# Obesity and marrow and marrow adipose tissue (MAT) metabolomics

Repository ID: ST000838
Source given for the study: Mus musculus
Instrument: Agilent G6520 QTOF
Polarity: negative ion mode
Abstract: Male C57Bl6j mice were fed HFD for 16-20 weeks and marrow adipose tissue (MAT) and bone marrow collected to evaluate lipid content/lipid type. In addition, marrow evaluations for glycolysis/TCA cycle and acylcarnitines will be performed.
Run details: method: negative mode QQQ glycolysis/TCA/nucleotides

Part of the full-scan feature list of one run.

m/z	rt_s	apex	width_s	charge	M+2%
445.236	1757	8.9e2	7	-	-
132.870	1757	7.9e2	45	-	-
530.315	1758	1.2e3	47	-	-
389.125	1759	1.5e3	63	-	-
326.028	1759	1.4e3	18	-	-
227.204	1759	1.3e3	389	-	-
431.181	1759	9.0e2	9	-	-
331.920	1759	8.1e2	7	-	-
511.290	1759	7.9e2	8	-	-
432.268	1759	7.9e2	24	-	-
491.267	1759	7.7e2	15	-	-
331.104	1760	1.5e3	39	-	-
491.280	1760	7.7e2	7	-	-
504.288	1761	1.1e3	30	-	-
338.898	1761	1.0e3	28	-	-
415.182	1762	9.4e2	81	-	-
365.033	1762	8.6e2	64	-	-
459.208	1762	7.6e2	12	-	-
194.908	1763	1.1e3	9	-	-
463.272	1764	1.8e3	67	-	-
474.259	1764	9.5e2	14	-	-
446.248	1764	9.1e2	10	-	-
356.998	1765	1.1e3	123	-	-
270.902	1765	1.0e3	9	-	-
518.285	1765	7.8e2	14	-	-
263.057	1766	9.0e2	5	-	-
545.300	1766	7.7e2	29	-	-
275.108	1767	1.1e3	52	-	-
446.241	1767	9.6e2	58	-	-
500.274	1767	7.9e2	15	-	-
293.894	1768	9.3e2	19	-	-
317.097	1769	1.3e3	37	-	-
394.979	1770	1.3e3	66	-	-
517.284	1770	1.2e3	29	-	-
445.239	1770	7.9e2	4	-	-
253.221	1770	7.7e2	61	-	-
463.268	1771	1.6e3	13	1	-
531.295	1771	1.1e3	16	-	-
250.983	1772	1.7e3	62	-	-
260.920	1772	9.7e2	9	-	-
